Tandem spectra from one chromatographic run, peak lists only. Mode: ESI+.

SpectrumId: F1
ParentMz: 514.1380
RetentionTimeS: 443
ms2:
  149.020: 39.28
  207.067: 100.00
  208.068: 14.27
  224.142: 16.38
  229.050: 16.62
  247.058: 15.15
  247.069: 14.44
  265.105: 16.05
  266.111: 12.83
  268.129: 10.50
  309.075: 25.34
  327.111: 14.28
  365.310: 11.62
  367.110: 70.70
  367.131: 19.29
  395.080: 14.52
  431.747: 13.39
  456.123: 10.92

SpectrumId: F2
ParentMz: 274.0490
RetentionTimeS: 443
ms2:
  67.054: 4.69
  119.087: 7.42
  134.104: 6.91
  146.024: 7.96
  146.096: 5.78
  159.113: 5.56
  174.020: 100.00
  174.130: 6.83
  175.127: 6.22
  176.029: 5.89
  190.166: 5.45
  193.170: 5.02
  202.161: 4.80
  230.193: 9.27
  231.207: 7.20
  232.165: 7.09
  256.098: 12.11
  268.987: 9.38

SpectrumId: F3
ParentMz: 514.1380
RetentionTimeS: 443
ms2:
  100.121: 10.32
  149.023: 59.77
  207.057: 14.88
  207.069: 91.36
  208.076: 9.89
  247.062: 15.27
  265.108: 10.91
  268.121: 8.14
  309.075: 41.28
  316.127: 9.89
  327.122: 7.56
  349.106: 13.82
  367.118: 100.00
  395.074: 8.87
  416.296: 10.47
  453.271: 9.31
  468.322: 7.12
  474.241: 7.12

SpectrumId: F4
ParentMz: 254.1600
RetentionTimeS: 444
ms2:
  83.087: 20.15
  108.077: 18.62
  129.082: 17.11
  135.082: 15.59
  155.084: 15.59
  182.103: 37.63
  194.101: 22.43
  196.114: 22.43
  197.116: 19.39
  210.129: 100.00
  211.132: 46.37
  211.152: 28.89
  212.148: 47.91
  224.107: 22.05
  224.145: 32.99
  225.151: 98.08
  238.168: 17.48
  240.110: 33.07

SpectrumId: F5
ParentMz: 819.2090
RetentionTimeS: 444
ms2:
  207.068: 2.52
  207.144: 1.22
  248.114: 1.06
  265.116: 2.75
  467.196: 1.58
  480.260: 0.86
  511.151: 1.12
  538.877: 1.40
  569.158: 1.66
  591.176: 1.27
  595.139: 0.93
  610.940: 0.83
  738.148: 0.86
  740.754: 1.48
  791.390: 1.14
  801.290: 1.14
  811.318: 0.86
  819.209: 100.00

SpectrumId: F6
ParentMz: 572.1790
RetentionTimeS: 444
ms2:
  137.104: 70.77
  149.023: 35.38
  207.065: 99.76
  222.127: 28.21
  229.051: 54.35
  265.110: 43.09
  273.099: 27.18
  305.160: 25.64
  313.104: 25.64
  347.162: 41.53
  365.151: 30.77
  367.057: 61.02
  378.177: 33.34
  384.975: 25.64
  469.090: 100.00
  505.227: 69.24
  524.283: 26.16
  563.303: 26.67

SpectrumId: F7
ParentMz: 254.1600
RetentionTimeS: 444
ms2:
  93.057: 23.53
  119.083: 23.53
  133.102: 23.53
  172.122: 48.31
  183.057: 50.16
  185.106: 24.15
  196.118: 36.54
  198.118: 27.86
  210.126: 47.16
  210.135: 35.91
  211.127: 49.51
  212.122: 27.86
  213.142: 36.54
  224.135: 52.63
  225.154: 23.53
  239.128: 26.63
  239.164: 40.26
  254.159: 100.00

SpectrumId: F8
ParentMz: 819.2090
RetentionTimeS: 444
ms2:
  157.047: 1.65
  157.053: 1.59
  265.106: 1.61
  323.116: 2.55
  332.295: 1.76
  335.126: 1.95
  413.135: 3.15
  453.117: 1.61
  469.246: 1.58
  483.570: 2.33
  596.711: 2.10
  625.253: 2.36
  628.219: 2.29
  652.802: 1.58
  703.194: 1.91
  720.815: 1.76
  801.275: 2.59
  819.212: 100.00

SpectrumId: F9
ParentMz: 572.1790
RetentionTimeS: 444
ms2:
  179.036: 29.66
  207.073: 42.84
  208.068: 24.13
  266.107: 24.63
  330.148: 40.09
  349.193: 28.15
  368.160: 61.34
  377.664: 28.65
  393.158: 25.64
  411.039: 100.00
  417.067: 32.18
  469.077: 87.27
  469.092: 68.60
  527.112: 49.37
  527.132: 64.57
  528.374: 28.65
  531.158: 32.18
  532.231: 25.64

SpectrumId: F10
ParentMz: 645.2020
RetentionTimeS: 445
ms2:
  129.060: 14.87
  149.022: 29.18
  157.050: 71.83
  207.065: 97.62
  247.097: 15.82
  251.098: 25.57
  265.108: 63.32
  304.199: 17.22
  355.087: 29.89
  413.122: 100.00
  414.135: 10.34
  439.092: 29.47
  453.148: 10.75
  471.175: 29.89
  541.182: 10.60
  570.167: 12.51
  620.409: 13.83
  645.205: 14.61

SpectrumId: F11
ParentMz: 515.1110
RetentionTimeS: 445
ms2:
  115.092: 5.89
  149.023: 32.40
  189.055: 4.02
  207.066: 59.81
  229.043: 5.40
  248.067: 4.57
  263.088: 4.57
  265.108: 11.01
  269.078: 4.64
  309.075: 45.02
  327.129: 5.60
  367.114: 100.00
  368.116: 13.83
  368.130: 8.62
  377.262: 4.85
  416.211: 4.09
  427.020: 4.57
  457.135: 4.02

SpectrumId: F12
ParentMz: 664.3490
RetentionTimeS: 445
ms2:
  132.036: 34.61
  195.127: 100.00
  207.063: 39.34
  207.071: 80.08
  241.070: 37.69
  265.119: 94.60
  346.206: 41.52
  357.105: 59.23
  397.204: 33.86
  453.213: 36.93
  466.206: 34.61
  472.167: 36.93
  541.269: 62.31
  615.746: 74.62
  627.336: 53.08
  642.995: 39.98
  646.355: 63.82
  647.311: 47.68

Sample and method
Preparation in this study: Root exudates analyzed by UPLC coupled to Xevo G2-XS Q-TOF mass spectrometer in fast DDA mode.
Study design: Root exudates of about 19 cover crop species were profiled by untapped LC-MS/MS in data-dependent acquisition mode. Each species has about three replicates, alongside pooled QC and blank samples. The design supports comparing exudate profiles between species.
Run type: pooled QC
Project: CoverCrop RootExudates LCMS/MS DDA
